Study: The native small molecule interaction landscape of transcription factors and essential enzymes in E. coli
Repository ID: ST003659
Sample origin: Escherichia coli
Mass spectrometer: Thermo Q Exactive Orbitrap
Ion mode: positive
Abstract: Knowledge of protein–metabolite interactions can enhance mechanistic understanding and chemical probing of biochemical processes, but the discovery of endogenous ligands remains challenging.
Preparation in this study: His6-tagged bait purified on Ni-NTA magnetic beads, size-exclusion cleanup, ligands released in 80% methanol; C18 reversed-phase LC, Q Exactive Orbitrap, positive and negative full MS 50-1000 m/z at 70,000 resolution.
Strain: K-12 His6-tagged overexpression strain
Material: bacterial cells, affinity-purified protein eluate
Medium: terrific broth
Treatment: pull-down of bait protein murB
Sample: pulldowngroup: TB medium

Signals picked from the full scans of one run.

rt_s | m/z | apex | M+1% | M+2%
401 | 363.147 | 1.9e5 | - | -
402 | 361.149 | 3.1e5 | - | -
402 | 490.328 | 2.4e5 | - | -
402 | 403.109 | 1.0e5 | - | -
403 | 118.155 | 1.9e5 | - | -
406 | 425.376 | 2.8e6 | 25 | -
406 | 441.371 | 4.7e5 | - | -
406 | 118.087 | 3.9e5 | - | -
406 | 235.139 | 2.1e5 | - | -
407 | 367.148 | 4.6e5 | - | -
408 | 364.148 | 2.9e5 | - | -
408 | 365.133 | 1.2e5 | - | -
409 | 651.388 | 1.2e5 | - | -
411 | 534.354 | 4.8e5 | 31 | -
411 | 319.167 | 2.4e5 | - | -
411 | 550.268 | 1.3e5 | - | -
412 | 366.149 | 2.4e5 | - | -
412 | 369.150 | 2.4e5 | - | -
412 | 362.133 | 1.1e5 | - | -
413 | 116.143 | 2.7e6 | - | -
413 | 265.364 | 1.6e5 | - | -
414 | 578.380 | 5.4e5 | 32 | -
414 | 594.375 | 1.4e5 | - | -
417 | 117.147 | 2.2e5 | - | -
418 | 622.406 | 4.0e5 | - | -
419 | 118.089 | 5.4e5 | - | -
419 | 293.243 | 1.0e5 | - | -
420 | 118.155 | 2.7e5 | - | -
420 | 666.432 | 2.4e5 | - | -
422 | 141.102 | 1.4e5 | - | -
422 | 258.216 | 1.2e5 | - | -
424 | 265.362 | 1.3e5 | - | -
425 | 235.331 | 3.0e5 | - | -
425 | 141.107 | 1.9e5 | - | -
425 | 180.101 | 1.2e5 | - | -
429 | 343.295 | 8.8e5 | 21 | -
429 | 460.410 | 7.5e5 | 29 | -
429 | 444.415 | 4.3e5 | - | -
433 | 118.156 | 6.4e5 | - | -
433 | 652.417 | 2.4e5 | - | -
434 | 533.397 | 8.2e5 | 28 | -
435 | 469.403 | 2.2e8 | 28 | 3
435 | 485.398 | 5.0e7 | 28 | 3
435 | 501.392 | 1.7e7 | 27 | 4
435 | 501.408 | 7.5e6 | 32 | 10
435 | 517.402 | 1.7e6 | 29 | -
435 | 523.374 | 5.2e5 | - | -
435 | 390.264 | 4.8e5 | - | -
435 | 507.380 | 3.1e5 | - | -
435 | 406.259 | 2.5e5 | - | -
435 | 475.614 | 1.8e5 | - | -
435 | 265.134 | 1.4e5 | - | -
435 | 622.406 | 1.2e5 | - | -
436 | 574.264 | 4.4e5 | - | -
436 | 666.433 | 1.8e5 | - | -
437 | 710.459 | 2.0e5 | - | -
439 | 235.334 | 3.5e5 | - | -
439 | 754.484 | 2.1e5 | 55 | -
439 | 425.377 | 1.0e5 | - | -
440 | 488.299 | 3.6e6 | 31 | -
440 | 525.428 | 2.2e6 | 34 | 8
440 | 409.161 | 1.5e6 | 24 | -
440 | 526.276 | 1.3e6 | 31 | -
440 | 541.423 | 7.3e5 | - | -
440 | 504.295 | 6.0e5 | - | -
440 | 460.268 | 4.9e5 | - | -
440 | 155.154 | 1.4e5 | - | -
440 | 123.091 | 1.1e5 | - | -
441 | 600.445 | 3.6e5 | - | -
441 | 798.511 | 1.5e5 | - | -
442 | 515.423 | 1.4e7 | 33 | 4
442 | 531.418 | 3.3e6 | 34 | 5
442 | 547.413 | 2.0e6 | 31 | -
442 | 644.472 | 4.4e5 | - | -
442 | 518.421 | 2.2e5 | - | -
444 | 235.143 | 4.3e5 | - | -
444 | 483.418 | 3.8e5 | - | -
444 | 569.394 | 3.2e5 | - | -
444 | 468.331 | 1.2e5 | - | -
444 | 118.225 | 1.1e5 | - | -
445 | 297.211 | 1.9e5 | - | -
445 | 732.523 | 1.6e5 | - | -
445 | 258.216 | 1.1e5 | - | -
447 | 1067.353 | 1.5e5 | - | -
449 | 203.243 | 1.7e5 | - | -
449 | 124.109 | 1.2e5 | - | -
451 | 477.379 | 2.2e6 | 29 | -
451 | 493.374 | 7.0e5 | - | -
451 | 548.433 | 2.3e5 | - | -
451 | 541.438 | 1.6e5 | - | -
451 | 425.376 | 1.5e5 | - | -
452 | 583.410 | 8.0e5 | 33 | -
452 | 532.437 | 7.5e5 | - | -
453 | 529.439 | 6.0e7 | 34 | 5
453 | 545.433 | 1.6e7 | 34 | 4
453 | 561.428 | 9.7e6 | 36 | 6
453 | 497.433 | 3.2e6 | 32 | -
453 | 488.313 | 1.4e6 | - | -
453 | 513.429 | 8.4e5 | - | -
453 | 118.156 | 7.1e5 | - | -
453 | 235.139 | 3.4e5 | - | -
454 | 235.332 | 4.4e5 | - | -
454 | 466.295 | 2.2e5 | - | -
454 | 118.148 | 1.8e5 | - | -
454 | 877.776 | 1.2e5 | - | -
454 | 564.428 | 1.2e5 | - | -
455 | 516.331 | 2.8e6 | 34 | -
455 | 532.326 | 4.9e5 | - | -
455 | 203.247 | 2.7e5 | - | -
457 | 232.087 | 1.2e5 | - | -
458 | 733.559 | 6.6e5 | - | -
459 | 777.585 | 4.1e5 | - | -
460 | 543.454 | 1.4e7 | 35 | 4
460 | 559.449 | 3.6e6 | 36 | -
460 | 575.444 | 2.8e6 | 34 | 7
460 | 258.223 | 6.6e5 | - | -
460 | 597.426 | 3.1e5 | 34 | -
460 | 546.455 | 1.9e5 | - | -
460 | 123.091 | 1.2e5 | - | -
460 | 121.130 | 1.2e5 | - | -
461 | 140.104 | 2.3e6 | - | -
463 | 265.134 | 1.1e5 | - | -
464 | 541.460 | 3.5e6 | 29 | -
464 | 557.454 | 8.8e5 | - | -
464 | 293.243 | 1.4e5 | - | -
464 | 1067.410 | 1.1e5 | - | -
466 | 257.219 | 4.3e6 | - | -
467 | 164.143 | 1.6e5 | - | -
469 | 677.536 | 1.2e6 | - | -
469 | 693.531 | 6.9e5 | - | -
469 | 709.526 | 6.8e5 | - | -
469 | 155.154 | 1.3e5 | - | -
469 | 297.211 | 1.1e5 | - | -
470 | 585.486 | 2.4e6 | - | -
470 | 118.157 | 8.8e5 | - | -
470 | 617.476 | 7.0e5 | - | -
470 | 118.087 | 6.7e5 | - | -
470 | 601.481 | 6.0e5 | 37 | -
470 | 235.335 | 5.1e5 | - | -
470 | 235.139 | 3.3e5 | - | -
471 | 242.283 | 1.1e7 | 17 | -
472 | 629.512 | 8.1e5 | - | -
472 | 525.465 | 5.8e5 | - | -
473 | 661.502 | 3.6e5 | - | -
475 | 118.093 | 2.0e5 | - | -
476 | 105.138 | 1.4e5 | - | -
477 | 235.143 | 5.1e5 | - | -
477 | 292.274 | 2.6e5 | - | -
477 | 232.087 | 1.8e5 | - | -
478 | 118.089 | 9.6e5 | - | -
478 | 117.986 | 1.7e5 | - | -
479 | 146.153 | 2.1e5 | - | -
481 | 503.401 | 1.7e5 | - | -
481 | 258.216 | 1.2e5 | - | -
481 | 1377.093 | 1.0e5 | - | -
482 | 118.156 | 9.3e5 | - | -
482 | 235.332 | 6.1e5 | - | -
482 | 472.401 | 2.7e5 | - | -
482 | 141.102 | 1.9e5 | - | -
482 | 199.216 | 1.5e5 | - | -
482 | 425.376 | 1.3e5 | - | -
482 | 1377.017 | 1.2e5 | - | -
487 | 450.319 | 1.1e5 | - | -
488 | 642.399 | 3.7e5 | - | -
489 | 241.230 | 1.2e5 | - | -
490 | 279.264 | 4.3e5 | - | -
490 | 118.020 | 1.3e5 | - | -
491 | 369.202 | 1.3e5 | - | -
494 | 319.191 | 1.8e5 | - | -
494 | 353.207 | 1.6e5 | - | -
495 | 235.139 | 5.4e5 | - | -
495 | 584.471 | 4.7e5 | - | -
495 | 612.503 | 4.2e5 | - | -
497 | 500.370 | 3.7e6 | - | -
497 | 516.365 | 9.6e5 | - | -
497 | 836.607 | 4.4e5 | - | -
497 | 880.632 | 2.3e5 | - | -
497 | 182.190 | 1.9e5 | - | -
497 | 297.217 | 1.8e5 | - | -
497 | 518.406 | 1.6e5 | - | -
498 | 748.555 | 8.5e5 | 46 | -
498 | 792.581 | 6.2e5 | 31 | -
498 | 142.158 | 3.7e5 | - | -
498 | 808.576 | 3.4e5 | 73 | -
498 | 155.154 | 1.5e5 | - | -
498 | 518.311 | 1.4e5 | - | -
498 | 390.286 | 1.3e5 | - | -
500 | 242.283 | 5.1e7 | 17 | 1
500 | 704.529 | 8.7e5 | 44 | -
500 | 660.503 | 7.9e5 | 46 | -
500 | 676.498 | 5.6e5 | - | -
500 | 616.477 | 4.9e5 | 44 | -
500 | 720.523 | 4.0e5 | - | -
500 | 632.472 | 3.7e5 | - | -
500 | 588.446 | 2.3e5 | - | -
500 | 625.553 | 2.2e5 | - | -
502 | 1352.892 | 4.8e5 | - | -
502 | 1397.937 | 2.4e5 | - | -
502 | 453.227 | 1.1e5 | - | -
503 | 1088.735 | 3.8e6 | 70 | 21
